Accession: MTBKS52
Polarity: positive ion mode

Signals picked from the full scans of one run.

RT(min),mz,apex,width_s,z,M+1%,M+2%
15.64,716.187,1.3e1,5,-,-,-
15.64,513.515,1.1e1,6,-,-,-
15.65,636.638,4.1e1,3,-,-,-
15.65,622.620,4.0e1,9,-,-,-
15.65,598.622,2.6e1,4,-,-,-
15.65,101.014,2.2e1,9,-,-,-
15.65,453.784,2.1e1,3,-,-,-
15.65,686.640,1.8e1,4,-,-,-
15.65,183.965,1.3e1,4,-,-,-
15.66,588.549,3.3e1,4,-,-,-
15.66,484.475,3.2e1,7,-,-,-
15.66,565.558,2.7e1,5,-,-,-
15.66,539.532,2.3e1,7,-,-,-
15.66,103.955,2.1e1,3,-,-,-
15.66,487.369,1.4e1,4,-,-,-
15.67,526.528,3.5e1,4,1,34,-
15.67,595.596,2.8e1,8,-,-,-
15.67,542.560,2.5e1,5,-,-,-
15.67,575.530,2.2e1,8,-,-,-
15.67,102.135,1.7e1,3,-,-,-
15.67,700.663,1.3e1,5,-,-,-
15.67,247.874,9.8e0,4,-,-,-
15.67,697.597,7.2e0,4,-,-,-
15.67,124.092,7.0e0,4,-,-,-
15.68,512.525,3.5e1,4,-,-,-
15.68,593.590,2.8e1,3,-,-,-
15.68,101.509,2.3e1,8,-,-,-
15.68,635.639,2.1e1,5,-,-,-
15.68,499.504,8.1e0,3,-,-,-
15.69,508.493,3.7e1,3,-,-,-
15.69,630.596,3.4e1,7,-,-,-
15.69,110.018,2.7e1,5,-,-,-
15.69,642.605,2.1e1,4,-,-,-
15.69,385.347,1.9e1,7,-,-,-
15.69,656.623,1.9e1,5,-,-,-
15.69,509.504,1.3e1,5,-,-,-
15.69,468.456,1.3e1,5,-,-,-
15.69,732.744,1.1e1,3,-,-,-
15.69,618.601,4.5e1,7,-,-,-
15.69,512.516,3.5e1,7,-,-,-
15.69,644.614,3.3e1,8,-,-,-
15.69,646.633,3.2e1,6,-,-,-
15.69,138.981,2.4e1,5,-,-,-
15.69,112.114,6.1e0,5,-,-,-
15.70,520.491,3.3e1,7,-,-,-
15.70,567.582,2.9e1,2,-,-,-
15.70,506.462,1.6e1,3,-,-,-
15.70,703.668,1.2e1,8,-,-,-
15.71,560.517,2.7e1,5,-,-,-
15.71,621.613,2.5e1,5,-,-,-
15.71,241.893,2.4e1,8,-,-,-
15.71,663.644,2.3e1,4,-,-,-
15.71,575.542,1.9e1,5,-,-,-
15.71,112.972,9.7e0,4,-,-,-
15.72,588.542,3.6e1,4,-,-,-
15.72,841.521,3.5e1,3,1,76,-
15.72,574.532,3.4e1,19,-,-,-
15.72,551.546,2.6e1,5,-,-,-
15.72,546.505,2.5e1,5,-,-,-
15.72,103.961,1.9e1,4,-,-,-
15.72,100.965,1.6e1,5,-,-,-
15.72,167.996,8.6e0,3,-,-,-
15.73,586.547,2.5e1,4,-,-,-
15.73,549.523,2.4e1,8,-,-,-
15.74,660.640,3.1e1,3,-,-,-
15.74,498.504,2.9e1,10,-,-,-
15.74,142.992,2.8e1,17,-,-,-
15.74,628.575,2.5e1,9,-,-,-
15.74,647.630,2.4e1,5,-,-,-
15.74,670.614,2.4e1,6,-,-,-
15.74,688.669,2.4e1,3,-,-,-
15.75,593.583,2.8e1,5,-,-,-
15.75,617.571,1.6e1,5,-,-,-
15.75,548.511,4.3e1,3,-,-,-
15.75,610.621,3.8e1,5,-,-,-
15.75,508.484,2.9e1,4,-,-,-
15.75,678.678,2.5e1,3,-,-,-
15.75,541.544,1.9e1,6,-,-,-
15.75,504.449,1.8e1,5,-,-,-
15.76,581.580,3.2e1,15,-,-,-
15.76,514.534,1.8e1,7,-,-,-
15.76,407.340,1.4e1,5,-,-,-
15.76,458.463,1.3e1,3,-,-,-
15.76,730.700,1.3e1,2,-,-,-
15.77,588.557,3.8e1,4,-,-,-
15.77,140.965,2.7e1,9,-,-,-
15.77,645.624,1.1e1,4,-,-,-
15.78,596.605,4.5e1,18,-,-,-
15.78,624.632,3.9e1,4,-,-,-
15.78,632.609,3.9e1,11,-,-,-
15.78,630.593,3.5e1,4,-,-,-
15.78,672.630,1.8e1,4,-,-,-
15.78,507.467,1.2e1,4,-,-,-
15.78,545.489,1.2e1,4,-,-,-
15.79,636.645,4.2e1,5,-,-,-
15.79,510.501,3.7e1,16,-,-,-
15.79,579.573,2.9e1,14,-,-,-
15.79,605.577,2.4e1,5,-,-,-
15.79,138.981,2.1e1,5,-,-,-
15.79,354.202,1.2e1,3,-,-,-
15.80,593.590,4.2e1,5,-,-,-
15.80,553.548,3.0e1,12,-,-,-
15.80,649.632,2.4e1,4,-,-,-
15.80,495.467,1.2e1,5,-,-,-
15.80,622.626,4.3e1,10,-,-,-
15.80,574.539,3.6e1,6,-,-,-
15.80,646.613,3.3e1,4,-,-,-
15.80,567.569,3.1e1,8,-,-,-
15.80,600.552,2.4e1,7,-,-,-
15.80,506.473,1.8e1,6,-,-,-
15.80,521.482,1.6e1,3,-,-,-
15.80,109.522,9.9e0,6,-,-,-
15.81,582.605,3.9e1,8,-,-,-
15.81,565.558,3.0e1,3,-,-,-
15.81,633.618,2.5e1,8,-,-,-
15.81,569.587,2.2e1,4,-,-,-
15.81,640.567,2.0e1,3,-,-,-
15.81,244.884,1.0e1,6,-,-,-
15.81,717.689,9.1e0,6,-,-,-
15.82,526.537,4.0e1,10,-,-,-
15.82,662.655,4.0e1,25,-,-,-
15.82,146.985,3.4e1,37,-,-,-
15.82,563.529,3.0e1,4,-,-,-
15.82,115.968,1.9e1,10,-,-,-
15.82,171.148,9.1e0,6,-,-,-
15.83,395.220,3.5e1,4,-,-,-
15.83,508.492,3.0e1,7,-,-,-
15.83,686.654,2.2e1,5,-,-,-
15.83,286.906,1.6e1,10,-,-,-
15.83,654.684,1.6e1,4,-,-,-
15.83,694.724,1.4e1,10,-,-,-
15.83,485.356,8.5e0,6,-,-,-
15.84,534.502,3.2e1,9,-,-,-
15.84,142.994,2.6e1,5,-,-,-
15.84,539.530,2.3e1,3,-,-,-
15.84,702.698,2.1e1,4,-,-,-
15.84,549.509,2.1e1,6,-,-,-
15.85,498.507,3.2e1,6,-,-,-
15.85,664.672,3.0e1,9,-,-,-
15.85,546.502,2.8e1,9,-,-,-
15.85,560.508,2.6e1,5,-,-,-
15.85,563.538,2.1e1,5,-,-,-
15.85,514.524,1.9e1,7,-,-,-
15.85,928.247,1.7e1,3,-,-,-
15.85,391.290,1.3e1,4,-,-,-
15.85,453.785,1.2e1,5,-,-,-
15.86,556.586,2.3e1,10,-,-,-
15.86,617.583,1.8e1,6,-,-,-
15.86,101.012,1.7e1,12,-,-,-
15.86,717.188,9.1e0,4,-,-,-
15.86,674.665,2.7e1,4,-,-,-
15.86,704.691,2.1e1,2,-,-,-
15.86,675.656,1.5e1,3,-,-,-
15.87,223.994,4.6e1,10,-,-,-
15.87,245.888,2.6e1,5,-,-,-
15.87,589.543,2.4e1,8,-,-,-
15.87,525.521,2.1e1,6,-,-,-
15.87,149.028,1.2e1,2,-,-,-
15.88,660.632,3.0e1,5,-,-,-
15.88,452.418,1.1e1,7,-,-,-
15.88,250.186,1.0e1,2,-,-,-
15.88,153.128,6.1e0,5,-,-,-
15.89,146.982,3.5e1,6,-,-,-
15.89,658.617,2.4e1,5,-,-,-
15.89,532.481,2.3e1,12,-,-,-
15.89,103.961,2.1e1,11,-,-,-
15.89,113.965,2.0e1,10,-,-,-
15.89,480.456,1.6e1,5,-,-,-
15.89,625.646,1.6e1,6,-,-,-
15.89,730.698,1.4e1,3,-,-,-
15.89,570.464,1.3e1,4,-,-,-
15.90,591.558,3.1e1,6,-,-,-
15.90,186.987,2.7e1,6,-,-,-
15.90,500.519,2.2e1,12,-,-,-
15.90,313.914,7.1e0,4,-,-,-
15.90,483.467,6.1e0,6,-,-,-
15.91,560.517,3.0e1,15,-,-,-
15.91,595.592,2.9e1,7,-,-,-
15.91,165.992,2.0e1,4,-,-,-
15.91,512.519,2.9e1,8,-,-,-
15.91,601.549,2.3e1,4,-,-,-
15.91,109.527,7.1e0,4,-,-,-
15.92,652.675,2.8e1,2,-,-,-
15.92,666.671,2.6e1,6,-,-,-
15.92,301.162,1.2e1,4,-,-,-
15.93,568.581,4.3e1,6,-,-,-
15.93,540.555,4.0e1,16,-,-,-
15.93,145.955,2.0e1,5,-,-,-
15.93,559.489,1.4e1,3,-,-,-
15.93,464.409,1.1e1,4,-,-,-
15.94,100.012,2.2e1,8,-,-,-
15.94,676.690,2.2e1,5,-,-,-
15.94,535.496,2.0e1,11,-,-,-
15.95,508.490,2.7e1,5,-,-,-
15.95,722.668,1.1e1,4,-,-,-
15.95,519.478,1.0e1,6,-,-,-
15.95,102.510,6.1e0,6,-,-,-
15.96,582.603,3.8e1,5,-,-,-
15.96,567.559,3.2e1,9,-,-,-
15.96,520.481,2.6e1,7,-,-,-
15.96,628.594,2.5e1,4,-,-,-
15.96,690.703,2.1e1,5,-,-,-
15.96,518.482,1.3e1,6,-,-,-
15.96,228.197,1.2e1,4,-,-,-
15.96,101.506,1.1e1,4,-,-,-
15.96,101.971,6.1e0,6,-,-,-
15.97,656.617,3.4e1,5,-,-,-
15.97,284.910,2.2e1,3,-,-,-
15.97,470.479,1.6e1,6,-,-,-
15.97,636.650,4.0e1,4,-,-,-
15.97,496.491,3.5e1,9,-,-,-
15.97,638.647,3.5e1,5,-,-,-
15.97,704.695,1.7e1,6,-,-,-
15.97,528.562,1.4e1,5,-,-,-
15.97,729.673,1.1e1,3,-,-,-
15.97,507.462,1.1e1,4,-,-,-
15.97,185.120,6.1e0,4,-,-,-
15.98,678.683,3.2e1,6,-,-,-
15.98,688.664,2.7e1,8,-,-,-
15.98,547.497,1.6e1,5,-,-,-
15.98,583.612,1.6e1,3,-,-,-
15.98,142.997,1.5e1,5,-,-,-
15.98,468.451,1.4e1,6,-,-,-
15.99,581.578,3.8e1,6,-,-,-
15.99,591.564,3.1e1,7,-,-,-
15.99,674.658,3.1e1,3,-,-,-
15.99,603.569,2.4e1,9,-,-,-
15.99,545.485,1.2e1,4,-,-,-
15.99,493.463,1.1e1,4,-,-,-
16.00,698.657,1.2e1,4,-,-,-
16.01,522.505,3.9e1,17,-,-,-
16.01,113.018,3.4e1,4,-,-,-
16.01,110.023,2.9e1,5,-,-,-
16.01,652.656,2.8e1,4,-,-,-
16.01,642.589,2.3e1,4,-,-,-
16.01,514.537,2.2e1,3,-,-,-
16.01,541.551,1.8e1,4,-,-,-
16.01,573.520,1.5e1,3,-,-,-
16.02,146.989,3.1e1,7,-,-,-
16.02,672.641,2.6e1,5,-,-,-
16.02,113.969,1.6e1,5,-,-,-
16.02,101.510,1.1e1,17,-,-,-
16.02,111.525,4.6e1,7,-,-,-
16.02,223.990,3.5e1,8,-,-,-
16.02,110.021,3.2e1,14,-,-,-
16.02,512.511,3.0e1,4,-,-,-
16.02,186.988,2.9e1,4,-,-,-
16.02,647.625,2.0e1,4,-,-,-
16.02,518.466,1.7e1,5,-,-,-
16.02,657.611,1.2e1,5,-,-,-
16.02,481.469,1.0e1,4,-,-,-
16.02,486.498,9.1e0,4,-,-,-
16.03,616.582,4.3e1,20,-,-,-
16.03,588.546,3.5e1,3,-,-,-
16.03,619.589,2.9e1,7,-,-,-
16.03,245.886,1.9e1,7,-,-,-
16.03,684.641,1.9e1,4,-,-,-
16.03,717.193,6.1e0,6,-,-,-
16.03,100.082,6.0e0,4,-,-,-
16.04,510.505,3.0e1,4,-,-,-
16.04,678.677,2.9e1,4,-,-,-
16.04,284.921,2.3e1,4,-,-,-
16.04,171.154,1.1e1,9,-,-,-
16.04,157.089,1.1e1,5,-,-,-
16.04,728.691,9.1e0,5,-,-,-
16.04,109.522,7.1e0,4,-,-,-
16.05,241.888,2.0e1,8,-,-,-
16.05,615.546,1.6e1,4,-,-,-
16.05,217.111,1.2e1,5,-,-,-
16.05,114.017,7.1e0,8,-,-,-
16.06,630.599,3.9e1,16,-,-,-
16.06,526.537,3.5e1,10,-,-,-
16.06,654.633,2.4e1,4,-,-,-
16.06,689.681,1.7e1,4,-,-,-
16.06,706.716,1.7e1,5,-,-,-
16.07,555.569,2.2e1,9,-,-,-
16.07,670.623,2.1e1,4,-,-,-
16.07,102.092,1.8e1,3,-,-,-
16.07,531.431,1.6e1,4,-,-,-
16.07,521.493,1.1e1,2,-,-,-
16.07,229.157,9.1e0,4,-,-,-
16.08,588.556,3.6e1,5,-,-,-
16.08,510.517,2.9e1,5,-,-,-
16.08,558.490,2.5e1,6,-,-,-
16.08,586.540,2.0e1,4,-,-,-
16.08,582.602,4.5e1,3,-,-,-
16.08,614.560,3.3e1,4,-,-,-
16.08,498.507,3.1e1,8,-,-,-
16.08,577.544,3.0e1,8,-,-,-
16.08,656.609,2.5e1,5,-,-,-
16.08,113.018,2.4e1,14,-,-,-
16.08,182.195,2.3e1,16,-,-,-
16.08,100.012,1.6e1,3,-,-,-
16.08,637.314,6.1e0,4,-,-,-
16.09,550.527,4.1e1,4,-,-,-
16.09,536.516,4.0e1,8,-,-,-
16.09,650.658,3.8e1,3,-,-,-
16.09,522.499,3.4e1,10,-,-,-
16.09,186.984,2.8e1,4,-,-,-
16.09,595.586,2.7e1,5,-,-,-
16.09,103.960,2.3e1,19,-,-,-
16.09,629.577,1.5e1,10,-,-,-
16.10,618.599,4.6e1,9,-,-,-
16.10,662.665,3.7e1,5,-,-,-
16.10,559.498,1.5e1,8,-,-,-
16.11,634.629,4.6e1,9,-,-,-
16.11,567.565,3.1e1,5,-,-,-
16.11,642.612,2.9e1,6,-,-,-
16.11,597.637,1.9e1,4,-,-,-
16.12,574.531,4.1e1,8,-,-,-
16.12,602.557,3.5e1,5,-,-,-
16.12,674.640,2.9e1,5,-,-,-
16.12,669.618,1.1e1,4,-,-,-
16.13,595.602,2.8e1,5,-,-,-
16.13,583.587,2.3e1,6,-,-,-
16.13,603.575,2.2e1,7,-,-,-
16.13,719.697,1.1e1,3,-,-,-
16.13,616.573,4.1e1,8,-,-,-
16.13,652.670,3.1e1,8,-,-,-
16.13,112.520,2.1e1,8,-,-,-
16.13,670.617,1.9e1,4,-,-,-
16.13,527.538,1.6e1,4,-,-,-
16.13,740.712,1.2e1,7,-,-,-
16.13,138.975,1.0e1,6,-,-,-
16.13,556.486,9.1e0,4,-,-,-
16.14,662.654,3.7e1,13,-,-,-
16.14,111.522,3.1e1,4,-,-,-
16.14,496.487,2.3e1,5,-,-,-
16.14,598.625,2.3e1,5,-,-,-
16.14,506.480,1.8e1,5,-,-,-
16.14,665.672,1.8e1,3,-,-,-
16.14,514.533,1.4e1,5,-,-,-
16.14,407.330,1.0e1,4,-,-,-
16.15,610.617,3.9e1,5,-,-,-
16.15,546.503,2.6e1,4,-,-,-
16.15,702.679,2.6e1,4,-,-,-
16.15,672.638,2.5e1,6,-,-,-
16.15,532.483,2.1e1,3,-,-,-
16.15,511.510,1.7e1,4,-,-,-
16.15,228.208,1.3e1,4,-,-,-
16.15,928.240,1.2e1,3,-,-,-
16.15,100.954,8.4e0,5,-,-,-
16.15,759.754,7.1e0,2,-,-,-
16.16,111.523,3.3e1,11,-,-,-
16.16,638.651,3.1e1,5,-,-,-
16.16,569.579,2.7e1,5,-,-,-
16.16,686.660,2.6e1,15,-,-,-
16.16,561.518,1.9e1,10,-,-,-
16.16,584.616,1.9e1,4,-,-,-
16.16,708.714,1.8e1,3,-,-,-
16.16,716.199,1.6e1,4,-,-,-
16.16,500.529,1.5e1,4,-,-,-
16.16,601.557,1.3e1,7,-,-,-
16.16,125.978,9.1e0,5,-,-,-
16.17,646.631,4.4e1,7,1,51,-
16.17,664.673,3.3e1,13,-,-,-
16.17,602.567,3.3e1,4,-,-,-
16.17,586.547,2.3e1,5,-,-,-
16.17,675.670,1.6e1,4,-,-,-
16.17,245.890,1.5e1,5,-,-,-
16.17,105.956,1.1e1,4,-,-,-
16.17,102.073,8.1e0,3,-,-,-
16.17,527.416,7.2e0,7,-,-,-
16.18,510.505,3.3e1,5,-,-,-
16.18,666.690,2.4e1,3,-,-,-
16.18,572.519,2.2e1,6,-,-,-
16.18,645.599,2.0e1,4,-,-,-
16.18,229.146,1.5e1,4,-,-,-
16.19,536.520,4.2e1,5,-,-,-
16.19,223.994,3.5e1,16,-,-,-
16.19,565.550,3.1e1,10,-,-,-
16.19,520.481,2.5e1,4,-,-,-
16.19,301.148,1.4e1,10,-,-,-
16.19,171.150,1.1e1,3,-,-,-
16.19,609.608,2.8e1,6,-,-,-
16.19,534.500,2.5e1,11,-,-,-
16.19,560.518,2.5e1,5,-,-,-
16.19,670.605,2.0e1,6,-,-,-
16.19,561.509,1.9e1,5,-,-,-
16.19,494.462,1.5e1,5,-,-,-
16.19,251.194,1.4e1,4,-,-,-
16.19,124.088,1.3e1,4,-,-,-
16.19,722.580,9.1e0,3,-,-,-
16.20,644.608,3.1e1,10,-,-,-
16.20,619.593,2.9e1,6,-,-,-
16.20,482.472,2.4e1,3,-,-,-
16.20,539.534,1.8e1,9,-,-,-
16.20,657.640,1.4e1,4,-,-,-
16.20,149.030,1.3e1,8,-,-,-
16.20,529.547,8.5e0,5,-,-,-
16.21,570.591,3.2e1,4,-,-,-
16.21,587.516,1.6e1,6,-,-,-
16.21,654.602,1.5e1,3,-,-,-
16.21,147.939,9.1e0,4,-,-,-
16.22,588.550,3.7e1,3,-,-,-
16.22,273.174,2.6e1,6,-,-,-
16.22,186.987,1.6e1,7,-,-,-
16.23,551.525,2.9e1,6,-,-,-
16.23,547.495,1.9e1,6,-,-,-
16.23,521.482,1.8e1,6,-,-,-
